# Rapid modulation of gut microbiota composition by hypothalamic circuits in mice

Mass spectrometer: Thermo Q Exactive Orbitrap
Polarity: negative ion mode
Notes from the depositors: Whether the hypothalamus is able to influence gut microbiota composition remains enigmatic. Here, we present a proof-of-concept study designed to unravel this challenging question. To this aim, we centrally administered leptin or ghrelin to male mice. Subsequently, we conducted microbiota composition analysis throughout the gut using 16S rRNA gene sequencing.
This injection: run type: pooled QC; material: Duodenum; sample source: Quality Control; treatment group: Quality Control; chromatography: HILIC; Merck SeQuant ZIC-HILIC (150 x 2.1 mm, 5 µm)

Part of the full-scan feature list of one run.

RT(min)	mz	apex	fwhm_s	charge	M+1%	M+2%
18.70	237.9503	3.7e4	29	-	-	-
18.75	182.9977	1.0e5	35	-	-	-
18.75	189.8543	4.2e4	29	-	-	-
18.80	68.9958	3.5e5	55	-	-	-
18.80	173.0100	3.2e4	29	-	-	-
18.86	248.8872	4.8e4	106	-	-	-
18.86	236.9534	4.1e4	29	-	-	-
18.91	88.9886	4.7e4	39	-	-	-
18.91	159.0674	3.6e4	74	-	-	-
18.91	90.9118	3.4e4	19	-	-	-
18.91	163.9300	3.2e4	16	-	-	-
18.96	232.1305	1.0e5	16	-	-	-
18.96	136.0357	5.8e4	145	-	-	-
18.96	327.2331	5.2e4	244	-	-	-
18.96	467.3017	4.1e4	26	-	-	-
18.96	142.9763	3.2e4	55	-	-	-
19.02	158.9796	8.3e4	112	-	-	-
19.02	187.0985	6.1e4	67	-	-	-
19.02	170.9453	5.1e4	193	-	-	-
19.02	175.9697	2.5e4	35	-	-	-
19.07	90.9935	1.5e5	22	-	-	-
19.07	182.9978	8.5e4	32	-	-	-
19.07	137.0467	5.2e4	61	-	-	-
19.07	159.9664	3.6e4	29	-	-	-
19.07	154.9295	3.1e4	38	-	-	-
19.12	174.0029	2.8e5	180	-	-	-
19.18	91.0283	4.0e5	19	-	-	-
19.18	130.0886	2.9e5	13	-	-	-
19.18	148.0449	1.6e5	26	-	-	-
19.18	159.9874	4.0e4	74	-	-	-
19.18	292.9866	3.8e4	77	-	-	-
19.18	155.8754	3.7e4	45	-	-	-
19.18	236.0051	3.6e4	32	-	-	-
19.18	295.2279	3.3e4	58	-	-	-
19.23	92.9287	6.9e4	64	-	-	-
19.23	206.9223	3.4e4	26	-	-	-
19.28	172.8309	2.7e5	19	-	-	-
19.28	400.2791	3.1e4	45	-	-	-
19.34	170.8342	4.8e5	22	-	-	-
19.34	168.8372	3.2e5	19	-	-	-
19.34	197.8529	2.6e5	19	-	-	-
19.34	195.8558	2.3e5	19	-	-	-
19.34	211.9141	9.4e4	125	-	-	-
19.34	174.8298	9.0e4	19	-	-	-
19.34	182.8974	4.6e4	55	-	-	-
19.34	192.0343	2.8e4	32	-	-	-
19.39	199.8504	9.7e4	22	-	-	-
19.39	142.9972	2.5e4	26	-	-	-
19.44	91.0273	4.7e5	48	-	-	-
19.44	182.9976	9.8e4	42	-	-	-
19.44	326.9035	6.5e4	100	-	-	-
19.44	209.9496	6.3e4	97	-	-	-
19.44	183.8492	5.1e4	74	-	-	-
19.44	201.8487	4.5e4	26	-	-	-
19.44	213.9173	3.9e4	58	-	-	-
19.55	216.8844	3.6e4	22	-	-	-
19.60	142.0520	1.5e5	39	-	-	-
19.60	210.8679	6.0e4	93	-	-	-
19.60	188.9338	5.6e4	209	-	-	-
19.60	226.0654	5.6e4	90	-	-	-
19.60	126.0210	4.6e4	32	-	-	-
19.60	191.8628	4.3e4	80	-	-	-
19.60	265.8771	3.6e4	42	-	-	-
19.60	141.0318	3.3e4	42	-	-	-
19.66	114.9911	3.7e4	45	-	-	-
19.66	174.0417	2.9e4	52	-	-	-
19.71	231.9438	1.2e5	106	-	-	-
19.71	92.0351	8.4e4	633	-	-	-
19.71	209.9196	4.6e4	36	-	-	-
19.71	155.8754	4.5e4	29	-	-	-
19.71	343.8940	4.3e4	52	-	-	-
19.71	162.9835	3.6e4	48	-	-	-
19.71	346.0557	2.3e4	32	-	-	-
19.77	159.8797	5.9e5	116	-	-	-
19.77	161.8768	3.5e5	158	-	-	-
19.77	68.9958	3.2e5	23	-	-	-
19.77	289.0676	7.7e4	106	-	-	-
19.77	197.8085	5.7e4	48	-	-	-
19.77	199.8875	5.6e4	55	-	-	-
19.77	157.8844	4.9e4	87	-	-	-
19.77	196.9476	4.1e4	23	-	-	-
19.77	143.0725	3.3e4	23	-	-	-
19.77	163.9300	3.2e4	29	-	-	-
19.82	186.8984	2.1e5	93	-	-	-
19.82	163.8740	6.5e4	45	-	-	-
19.82	135.9220	4.8e4	58	-	-	-
19.82	128.8793	4.7e4	119	-	-	-
19.82	316.9480	3.6e4	32	-	-	-
19.82	292.9861	3.2e4	19	-	-	-
19.82	195.9068	3.0e4	42	-	-	-
19.82	155.0473	2.9e4	42	-	-	-
19.87	215.8809	9.7e4	68	-	-	-
19.87	204.9251	7.7e4	45	-	-	-
19.87	187.8730	5.9e4	42	-	-	-
19.87	145.9509	4.4e4	264	-	-	-
19.87	84.9912	4.0e4	58	-	-	-
19.93	143.8661	1.4e5	113	-	-	-
19.93	168.8880	1.2e5	77	-	-	-
19.93	188.8955	7.3e4	77	-	-	-
19.93	315.8335	4.2e4	23	-	-	-
19.93	170.8849	4.2e4	55	-	-	-
19.93	316.9213	3.9e4	100	-	-	-
19.98	90.9807	4.4e5	36	-	-	-
19.98	212.8853	2.2e5	125	-	-	-
19.98	239.9040	6.6e4	23	-	-	-
19.98	92.9287	5.5e4	29	-	-	-
19.98	159.9663	4.5e4	45	-	-	-
19.98	138.8614	4.0e4	36	-	-	-
19.98	136.9110	3.9e4	90	-	-	-
19.98	178.9214	2.6e4	19	-	-	-
20.04	241.8992	6.8e5	93	-	-	-
20.04	185.8665	5.0e5	100	-	-	-
20.04	243.8992	2.9e5	87	-	-	-
20.04	245.8947	1.2e5	80	-	-	-
20.04	84.9437	6.3e4	42	-	-	-
20.04	94.9726	5.6e4	103	-	-	-
20.04	269.0883	4.2e4	26	-	-	-
20.04	401.2916	3.8e4	29	-	-	-
20.04	177.0413	3.7e4	23	-	-	-
20.04	177.9065	3.5e4	29	-	-	-
20.04	214.9540	3.5e4	45	-	-	-
20.04	217.8780	3.0e4	35	-	-	-
20.09	122.8955	1.6e5	80	-	-	-
20.09	113.0564	5.1e4	32	-	-	-
20.09	135.9721	3.2e4	35	-	-	-
20.09	185.8461	2.7e4	42	-	-	-
20.14	68.9958	3.7e5	58	-	-	-
20.14	141.8690	2.0e5	135	-	-	-
20.14	224.9092	1.1e5	93	-	-	-
20.14	194.0829	5.4e4	26	-	-	-
20.14	129.0322	4.7e4	22	-	-	-
20.14	218.8765	4.2e4	48	-	-	-
20.14	162.9835	4.1e4	96	-	-	-
20.14	124.8923	4.0e4	90	-	-	-
20.14	173.0575	2.7e4	19	-	-	-
20.20	191.8559	6.8e5	113	-	-	-
20.20	188.8623	1.9e5	109	-	-	-
20.20	190.8595	1.1e5	100	-	-	-
20.20	91.9907	7.3e4	13	-	-	-
20.20	275.9059	7.1e4	96	-	-	-
20.20	240.9024	5.5e4	48	-	-	-
20.20	88.0046	4.9e4	35	-	-	-
20.20	110.0261	3.6e4	29	-	-	-
20.25	213.8837	1.0e5	32	-	-	-
20.25	90.9847	5.9e4	26	-	-	-
20.25	156.0677	4.6e4	68	-	-	-
20.25	187.0984	4.5e4	16	-	-	-
20.25	192.0674	4.4e4	64	-	-	-
20.25	126.0210	4.0e4	64	-	-	-
20.25	185.0940	3.7e4	71	-	-	-
20.25	160.0415	2.9e4	22	-	-	-
20.30	91.0278	4.3e5	55	-	-	-
20.30	189.9324	1.1e5	42	-	-	-
20.30	73.9708	4.4e4	90	-	-	-
20.36	186.8648	7.2e4	32	-	-	-
20.41	185.0575	2.9e4	19	-	-	-
20.46	128.8793	4.4e4	154	-	-	-
20.46	400.2790	4.2e4	109	-	-	-
20.52	304.9139	1.6e5	39	-	-	-
20.52	146.9624	1.4e5	16	-	-	-
20.52	310.9310	1.1e5	64	-	-	-
20.52	166.9254	6.2e4	84	-	-	-
20.57	191.9471	4.4e5	58	-	-	-
20.57	218.9828	1.5e5	42	-	-	-
20.57	235.9726	7.4e4	61	-	-	-
20.57	321.9042	6.5e4	39	-	-	-
20.57	178.9500	6.4e4	51	-	-	-
20.57	198.9082	5.3e4	74	-	-	-
20.57	188.9726	4.4e4	35	-	-	-
20.57	348.9401	3.9e4	35	-	-	-
20.57	224.0418	3.8e4	77	-	-	-
20.62	242.9436	3.2e5	55	-	-	-
20.62	225.9270	2.8e5	64	-	-	-
20.62	164.9283	2.1e5	45	-	-	-
20.62	181.9185	1.1e5	39	-	-	-
20.62	372.9016	8.8e4	29	-	-	-
20.62	232.9150	6.9e4	45	-	-	-
20.62	303.9600	4.5e4	48	-	-	-
20.62	82.9466	4.2e4	187	-	-	-
20.62	249.9048	3.8e4	39	-	-	-
20.62	294.8851	3.4e4	22	-	-	-
20.68	286.9696	8.0e4	64	-	-	-
20.68	300.9021	5.4e4	26	-	-	-
20.68	210.9323	5.2e4	90	-	-	-
20.68	327.9213	5.1e4	68	-	-	-
20.68	135.9722	3.5e4	22	-	-	-
20.68	440.8888	2.6e4	16	-	-	-
20.68	218.8764	2.6e4	16	-	-	-
20.68	192.0344	2.6e4	42	-	-	-
20.73	90.9814	4.0e5	29	-	-	-
20.73	208.9367	2.0e5	71	-	-	-
20.78	90.9858	6.1e4	64	-	-	-
20.78	130.9935	4.3e4	42	-	-	-
20.78	135.0519	3.4e4	22	-	-	-
20.84	259.9335	1.6e5	67	-	-	-
20.84	199.8876	7.3e4	122	-	-	-
20.84	320.8867	7.2e4	48	-	-	-
20.84	276.9236	6.5e4	51	-	-	-
20.84	155.8754	4.6e4	93	-	-	-
20.84	156.0677	3.8e4	35	-	-	-
20.84	181.0727	3.7e4	22	-	-	-
20.89	84.9437	3.9e4	32	-	-	-
20.95	68.9958	3.2e5	29	-	-	-
20.95	197.0674	4.8e4	87	-	-	-
20.95	62.9853	4.1e4	151	-	-	-
20.95	176.9614	3.6e4	29	-	-	-
20.95	159.9875	3.3e4	26	-	-	-
20.95	160.8980	3.0e4	42	-	-	-
21.00	228.9991	1.8e5	48	-	-	-
21.00	467.3011	4.0e4	51	-	-	-
21.00	185.8460	3.7e4	103	-	-	-
21.05	159.0674	4.5e4	26	-	-	-
21.11	115.0161	5.3e4	257	-	-	-
21.16	142.9829	4.9e4	48	-	-	-
21.16	243.0623	4.0e4	35	-	-	-
21.16	194.0829	3.8e4	71	-	-	-
21.21	116.9084	4.8e4	16	-	-	-
21.21	73.9707	3.1e4	90	-	-	-
21.21	180.0675	2.9e4	32	-	-	-
21.27	105.0205	6.6e5	270	-	-	-
21.27	90.9811	4.4e5	61	-	-	-
21.27	187.1096	6.7e4	23	-	-	-
21.27	213.9113	6.0e4	48	-	-	-
21.27	140.0366	4.5e4	74	-	-	-
21.27	132.0679	3.8e4	48	-	-	-
21.27	136.9111	3.8e4	39	-	-	-
21.27	295.2278	3.7e4	116	-	-	-
21.27	243.0097	2.5e4	42	-	-	-
21.32	171.0786	7.4e4	16	-	-	-
21.32	185.0939	4.8e4	52	-	-	-
21.32	173.0941	4.1e4	32	-	-	-
21.32	173.9664	3.4e4	23	-	-	-
21.38	68.9958	3.1e5	16	-	-	-
21.38	214.9540	3.2e4	45	-	-	-
21.43	91.0276	4.0e5	23	-	-	-
21.43	114.9911	4.4e4	42	-	-	-
21.43	191.8628	3.7e4	48	-	-	-
21.48	90.9804	3.6e5	10	-	-	-
21.48	83.0256	1.3e5	103	-	-	-
21.48	137.0467	5.6e4	32	-	-	-
21.48	159.9664	4.9e4	80	-	-	-
21.48	88.9886	4.6e4	36	-	-	-
21.48	780.4415	3.9e4	19	-	-	-
21.54	103.0410	1.1e5	637	-	-	-
21.54	292.9865	3.0e4	26	-	-	-
21.54	155.0473	2.9e4	16	-	-	-
21.59	144.9246	5.3e4	74	-	-	-
21.70	102.0205	2.1e5	23	-	-	-
21.70	91.0973	4.7e4	42	-	-	-
21.70	90.9770	3.8e4	45	-	-	-
21.70	165.0568	2.3e4	26	-	-	-
21.75	130.0884	3.2e4	23	-	-	-
21.75	450.2856	2.7e4	19	-	-	-
21.80	148.9812	2.7e4	23	-	-	-
21.86	182.9863	2.3e5	23	-	-	-
21.86	94.0121	7.3e4	296	-	-	-
21.86	118.9053	6.3e4	199	-	-	-
21.86	182.8975	4.4e4	42	-	-	-
21.86	132.0314	3.7e4	58	-	-	-
21.91	195.9067	4.3e4	45	-	-	-
21.91	142.9973	4.0e4	54	-	-	-
21.91	216.8844	3.7e4	74	-	-	-
21.91	172.9422	2.9e4	48	-	-	-
21.97	224.9998	6.3e4	295	-	-	-
21.97	403.3068	5.6e4	170	-	-	-
21.97	260.9156	4.2e4	35	-	-	-
21.97	135.9722	3.2e4	64	-	-	-
22.02	91.0276	4.5e5	39	-	-	-
22.02	88.0046	5.1e4	22	-	-	-
22.02	116.9085	4.2e4	29	-	-	-
22.02	327.0946	3.4e4	48	-	-	-
22.13	129.0570	2.6e5	669	-	-	-
22.13	228.9993	2.0e5	61	-	-	-
22.13	187.9350	3.8e4	38	-	-	-
22.13	114.0208	3.6e4	26	-	-	-
22.13	241.9896	3.2e4	32	-	-	-
22.18	248.8872	3.5e4	51	-	-	-
22.23	187.8734	6.5e4	109	-	-	-
22.23	171.0787	6.4e4	58	-	-	-
22.23	209.9197	4.8e4	64	-	-	-
22.29	84.9912	5.5e4	112	-	-	-
22.29	265.8772	3.8e4	96	-	-	-
22.29	135.0519	2.8e4	35	-	-	-
22.34	197.8086	7.0e4	32	-	-	-
22.34	125.0257	4.3e4	16	-	-	-
22.39	91.0273	4.3e5	29	-	-	-
22.39	158.9797	9.5e4	106	-	-	-
22.39	188.9339	5.2e4	80	-	-	-
22.39	206.9223	5.0e4	96	-	-	-
22.39	164.9581	4.0e4	42	-	-	-
22.39	138.8614	3.9e4	109	-	-	-
22.39	143.0361	3.5e4	19	-	-	-
22.45	182.9977	9.0e4	90	-	-	-
22.45	131.0726	7.7e4	122	-	-	-
22.45	199.8506	5.1e4	38	-	-	-
22.45	302.9422	3.1e4	19	-	-	-
22.45	183.0048	2.9e4	22	-	-	-
22.45	210.9320	2.8e4	16	-	-	-
22.45	214.9541	2.7e4	19	-	-	-
22.50	181.0377	5.6e4	83	-	-	-
22.50	185.0575	4.7e4	61	-	-	-
22.50	186.8648	4.1e4	106	-	-	-
22.50	181.0728	3.9e4	19	-	-	-
22.50	214.8921	3.6e4	35	-	-	-
22.50	159.0786	3.3e4	32	-	-	-
22.55	170.8343	1.9e5	29	-	-	-
22.55	172.8312	1.0e5	26	-	-	-
22.55	189.8659	8.2e4	16	-	-	-
22.55	183.8492	6.9e4	93	-	-	-
22.55	163.9300	3.2e4	83	-	-	-
22.60	168.8372	1.2e5	42	-	-	-
22.60	197.8528	9.2e4	51	-	-	-
22.60	82.9466	5.6e4	90	-	-	-
22.60	114.9911	4.9e4	42	-	-	-
22.60	178.9213	4.1e4	109	-	-	-
22.66	92.9754	1.7e5	437	-	-	-
22.66	174.8297	6.0e4	26	-	-	-
22.66	182.8976	4.9e4	45	-	-	-
22.66	216.8849	4.2e4	64	-	-	-
22.66	159.0675	3.4e4	42	-	-	-
22.71	190.9293	6.7e5	682	-	-	-
22.71	90.9812	4.5e5	32	-	-	-
22.71	146.9398	2.4e5	405	-	-	-
22.71	258.9156	1.6e5	167	-	-	-
22.71	195.8560	9.6e4	38	-	-	-
22.71	275.9059	8.4e4	54	-	-	-
22.71	117.0571	6.2e4	315	-	-	-
22.71	159.9874	4.4e4	74	-	-	-
22.71	255.9217	4.3e4	48	-	-	-
22.71	188.8587	3.4e4	22	-	-	-
22.76	68.9958	3.3e5	87	-	-	-
22.76	162.9835	3.4e4	48	-	-	-
22.82	197.8086	1.7e5	32	-	-	-
22.82	119.0362	8.2e4	29	-	-	-
22.82	199.8057	6.9e4	29	-	-	-
22.82	219.0151	6.2e4	77	-	-	-
22.82	192.0674	3.9e4	80	-	-	-
22.82	238.9320	3.7e4	38	-	-	-
22.82	316.9480	3.5e4	54	-	-	-
22.87	75.0090	5.3e5	829	-	-	-
22.87	102.0206	2.4e5	22	-	-	-
22.87	116.0367	1.9e5	19	-	-	-
22.87	165.0427	1.4e5	19	-	-	-
22.87	195.8116	1.4e5	16	-	-	-
22.87	126.8822	7.0e4	109	-	-	-
22.87	187.8531	6.8e4	70	-	-	-
22.87	159.0787	6.4e4	122	-	-	-
22.87	187.0984	5.9e4	16	-	-	-
22.87	137.0367	3.8e4	35	-	-	-
22.87	243.0098	2.9e4	42	-	-	-
22.93	90.9825	2.0e5	22	-	-	-
22.93	122.0260	1.3e5	479	-	-	-
22.93	83.0256	1.2e5	61	-	-	-
22.93	123.0628	7.0e4	38	-	-	-
22.93	147.0311	6.0e4	32	-	-	-
22.93	136.9111	5.1e4	96	-	-	-
22.93	343.8938	4.9e4	96	-	-	-
22.98	111.0213	4.8e5	35	-	-	-
22.98	207.0516	4.1e5	38	-	-	-
22.98	130.0885	3.2e5	13	-	-	-
22.98	161.0466	2.1e5	35	-	-	-
22.98	209.0673	1.8e5	32	-	-	-
22.98	195.0518	1.5e5	26	-	-	-
22.98	148.0450	1.2e5	29	-	-	-
22.98	193.0360	1.1e5	42	-	-	-
22.98	179.0572	9.6e4	42	-	-	-
22.98	88.0413	8.7e4	22	-	-	-
22.98	74.0249	6.3e4	26	-	-	-
22.98	197.0675	5.1e4	26	-	-	-
22.98	226.0653	5.0e4	100	-	-	-
22.98	146.0294	5.0e4	42	-	-	-
22.98	130.9935	3.9e4	22	-	-	-
22.98	159.9663	3.3e4	32	-	-	-
22.98	157.8730	3.3e4	48	-	-	-
23.03	142.9974	4.0e4	16	-	-	-
23.03	177.0413	3.9e4	26	-	-	-
23.03	239.0779	3.9e4	32	-	-	-
23.08	91.0278	4.2e5	54	-	-	-
23.08	90.9805	3.7e5	26	-	-	-
23.08	115.0413	6.0e4	209	-	-	-
23.08	403.3067	5.6e4	77	-	-	-
23.08	289.9019	5.5e4	32	-	-	-
23.08	189.8706	4.1e4	26	-	-	-
23.08	62.9853	3.9e4	113	-	-	-
23.14	228.9991	1.6e5	80	-	-	-
23.14	310.9312	4.9e4	83	-	-	-
23.14	292.9866	4.5e4	19	-	-	-
23.14	185.8460	4.1e4	19	-	-	-
23.14	295.2282	3.7e4	38	-	-	-
23.19	187.8723	5.6e4	32	-	-	-
23.19	116.9085	4.3e4	77	-	-	-
23.19	82.9466	3.8e4	26	-	-	-
23.19	180.0677	3.6e4	35	-	-	-
23.24	68.9958	3.6e5	48	-	-	-
23.24	316.9212	7.8e4	35	-	-	-
23.24	96.0100	6.3e4	32	-	-	-
23.24	126.0210	5.4e4	42	-	-	-
23.24	194.0829	4.0e4	103	-	-	-
23.24	145.8633	3.4e4	38	-	-	-
23.24	302.9418	2.8e4	54	-	-	-
